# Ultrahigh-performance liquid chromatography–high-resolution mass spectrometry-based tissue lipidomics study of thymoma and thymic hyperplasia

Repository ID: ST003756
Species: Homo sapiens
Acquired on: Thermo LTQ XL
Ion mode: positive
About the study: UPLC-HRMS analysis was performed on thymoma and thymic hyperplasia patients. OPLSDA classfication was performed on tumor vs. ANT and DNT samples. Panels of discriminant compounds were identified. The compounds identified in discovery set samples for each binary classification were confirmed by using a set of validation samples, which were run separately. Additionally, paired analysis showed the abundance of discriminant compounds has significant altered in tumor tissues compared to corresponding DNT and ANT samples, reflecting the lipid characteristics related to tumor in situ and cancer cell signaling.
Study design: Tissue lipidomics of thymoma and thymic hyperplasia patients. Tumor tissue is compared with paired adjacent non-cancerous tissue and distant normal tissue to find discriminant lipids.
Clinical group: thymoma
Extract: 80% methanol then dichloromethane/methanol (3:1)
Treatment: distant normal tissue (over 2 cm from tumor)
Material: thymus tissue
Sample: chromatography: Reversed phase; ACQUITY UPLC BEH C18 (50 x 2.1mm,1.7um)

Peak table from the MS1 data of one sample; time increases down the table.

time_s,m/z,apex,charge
1018,237.112,6.5e3,-
1020,932.824,9.2e3,-
1021,876.704,2.7e4,-
1021,903.767,2.5e4,-
1021,920.825,1.5e4,-
1021,877.641,1.1e4,-
1021,663.453,9.2e3,-
1022,855.742,4.8e4,1
1022,905.856,3.5e4,-
1022,904.852,3.5e4,-
1022,219.204,3.2e4,2
1022,877.721,2.9e4,1
1022,219.454,1.7e4,-
1022,877.673,1.6e4,-
1022,799.815,1.5e4,-
1022,966.314,1.3e4,-
1022,876.546,1.2e4,2
1022,918.821,1.1e4,1
1023,103.317,3.1e4,-
1023,225.707,2.3e4,-
1023,946.843,1.7e4,1
1023,877.008,1.4e4,-
1023,1073.884,1.3e4,1
1023,603.503,1.2e4,-
1023,199.950,1.1e4,-
1023,877.148,1.1e4,2
1023,877.110,1.1e4,2
1023,241.582,9.4e3,-
1023,876.560,9.1e3,-
1023,287.074,6.5e3,-
1023,903.857,3.3e4,-
1023,930.871,2.7e4,-
1023,338.334,2.2e4,-
1023,103.429,1.6e4,-
1023,429.475,1.4e4,-
1023,903.734,1.4e4,-
1023,872.720,1.3e4,-
1023,960.892,1.3e4,1
1023,225.958,1.1e4,-
1023,618.442,1.0e4,-
1023,198.002,8.5e3,-
1023,116.107,7.5e3,-
1023,212.700,7.4e3,-
1024,198.083,4.2e4,-
1024,858.791,4.2e4,1
1024,907.840,3.0e4,-
1024,876.920,2.9e4,1
1024,850.745,2.9e4,-
1024,850.828,2.9e4,1
1024,832.775,2.6e4,1
1024,384.364,2.1e4,-
1024,876.675,2.0e4,-
1024,876.710,1.9e4,-
1024,850.755,1.9e4,1
1024,902.938,1.9e4,1
1024,903.911,1.7e4,-
1024,850.839,1.6e4,-
1024,903.755,1.5e4,1
1024,902.685,1.5e4,-
1024,603.492,1.0e4,-
1024,223.149,8.2e3,-
1024,885.788,8.0e3,-
1024,198.163,7.8e3,-
1024,792.319,7.5e3,-
1024,577.436,7.2e3,-
1024,384.377,7.0e3,-
1024,986.912,5.9e3,-
1025,100.091,3.6e4,-
1025,199.954,2.0e4,-
1025,933.856,1.6e4,-
1025,384.330,1.5e4,-
1025,933.786,1.4e4,-
1025,902.928,1.4e4,1
1025,1047.868,1.3e4,1
1025,884.805,1.0e4,-
1025,718.537,8.6e3,-
1025,577.477,8.1e3,-
1026,871.717,2.2e4,-
1026,903.892,1.4e4,1
1026,904.748,8.1e3,-
1026,209.154,6.4e3,-
1026,241.577,5.7e3,-
1027,902.783,4.6e4,-
1027,384.337,3.6e4,-
1027,874.763,1.2e4,-
1027,949.760,1.0e4,-
1027,385.361,9.2e3,-
1027,429.390,8.7e3,-
1028,199.953,2.3e4,-
1028,338.330,2.1e4,-
1028,944.838,9.8e3,-
1028,603.467,7.1e3,-
1028,161.071,5.5e3,-
1028,387.357,4.2e3,-
1029,954.848,5.1e4,1
1029,839.789,3.1e4,1
1029,877.874,1.1e4,-
1029,384.367,1.1e4,-
1029,103.123,9.5e3,-
1029,110.060,8.4e3,-
1029,384.377,6.3e3,-
1029,103.094,5.5e3,-
1029,239.147,5.5e3,-
1030,902.727,1.5e4,-
1030,945.866,7.9e3,-
1030,942.847,5.5e3,1
1031,199.956,1.8e4,-
1031,980.863,1.0e4,-
1031,950.765,5.4e3,-
1031,854.730,5.3e3,-
1031,806.724,4.5e3,-
1032,682.486,4.7e3,-
1032,911.745,5.6e3,-
1033,902.861,1.4e4,-
1033,944.863,1.0e4,-
1034,645.092,9.2e3,-
1034,895.772,7.9e3,-
1034,922.733,5.7e3,-
1035,869.756,7.3e3,1
1035,384.383,6.3e3,-
1035,180.081,4.5e3,-
1036,384.310,6.8e3,-
1037,958.879,5.3e4,-
1037,935.802,2.3e4,1
1037,888.818,8.1e3,-
1037,1076.906,6.2e3,-
1037,338.325,5.1e3,-
1038,956.863,5.4e4,1
1038,103.429,5.1e4,-
1038,100.762,4.3e4,-
1038,103.541,3.0e4,-
1038,932.886,1.5e4,-
1038,951.776,1.5e4,1
1038,103.653,1.3e4,-
1038,960.894,9.9e3,-
1038,876.847,7.5e3,-
1038,384.390,5.4e3,-
1038,630.417,5.1e3,-
1038,198.162,4.6e3,-
1038,424.301,4.4e3,-
1038,174.055,4.4e3,-
1038,226.462,4.3e3,-
1039,878.788,9.1e3,-
1039,226.211,7.0e3,-
1039,146.081,4.5e3,-
1040,853.805,5.3e4,1
1040,883.772,4.2e4,1
1040,899.746,2.2e4,1
1040,886.822,8.8e3,-
1040,904.904,8.7e3,-
1040,835.794,8.5e3,-
1041,834.791,9.3e3,-
1041,429.448,8.4e3,-
1041,241.566,4.2e3,-
1042,860.806,2.4e4,1
1042,384.334,2.0e4,-
1042,887.824,8.8e3,-
1042,905.752,7.5e3,-
1042,983.884,5.7e3,-
1042,985.895,5.7e3,-
1042,982.880,5.7e3,-
1042,900.764,5.2e3,-
1042,782.723,4.2e3,-
1043,878.787,5.5e3,-
1044,905.884,9.8e3,-
1044,905.768,7.3e3,-
1044,384.312,6.5e3,-
1044,872.782,6.3e3,-
1044,902.793,5.9e3,-
1044,904.760,5.6e3,-
1044,315.515,4.1e3,-
1045,866.817,1.6e4,-
1045,862.822,8.3e3,1
1046,892.832,3.1e4,1
1046,429.453,7.7e3,-
1046,429.390,7.6e3,-
1046,888.837,5.5e3,-
1046,918.847,2.6e4,1
1047,867.820,9.4e3,-
1047,857.758,4.9e3,-
1048,121.120,1.7e4,-
1048,384.399,5.9e3,-
1048,102.131,5.4e3,-
1048,1047.800,4.7e3,-
1049,384.336,2.9e4,1
1049,836.806,8.8e3,-
1050,198.079,1.4e4,-
1052,199.949,8.1e3,-
1052,384.381,6.4e3,-
1053,198.083,1.6e4,-
1053,937.818,1.3e4,1
1053,985.899,6.6e3,-
1053,103.653,6.5e3,-
1053,659.768,5.4e3,3
1054,429.459,6.4e3,-
1055,953.792,7.8e3,1
1055,927.776,4.6e3,-
1055,161.071,4.5e3,-
1055,885.790,4.5e3,1
1055,619.525,4.0e3,-
1056,880.832,4.9e4,1
1056,121.120,1.6e4,-
1056,198.086,1.4e4,-
1056,102.126,1.3e4,-
1056,984.894,1.0e4,-
1056,911.804,7.8e3,-
1056,799.807,5.4e3,-
1056,963.836,4.6e3,1
1057,429.373,1.1e4,-
1057,912.808,7.6e3,-
1058,895.860,4.6e3,-
1058,256.264,4.0e3,-
1059,406.338,9.9e3,-
1059,338.348,4.0e3,-
1060,429.395,1.0e4,1
1061,894.847,1.5e4,1
1061,384.325,1.3e4,1
1061,384.388,7.0e3,-
1061,864.838,5.0e3,-
1061,102.132,4.4e3,-
1062,920.863,2.4e4,1
1062,946.878,1.4e4,-
1062,338.328,9.2e3,-
1063,199.959,8.1e3,-
1063,972.895,5.2e3,-
1063,338.320,5.2e3,-
1065,836.779,4.2e3,-
1067,120.044,2.7e4,-
1067,198.084,1.3e4,-
1067,947.881,9.6e3,-
1068,936.886,7.9e3,-
1068,934.879,4.8e4,-
1068,960.895,4.4e4,1
1068,986.910,1.5e4,1
1069,384.336,3.4e4,-
1069,198.085,1.3e4,-
1069,630.418,4.8e3,-
1070,939.833,5.3e3,-
1070,880.843,4.7e3,-
1074,199.951,6.8e3,-
1074,809.740,4.0e3,-
1076,198.079,1.2e4,-
1076,102.130,9.9e3,-
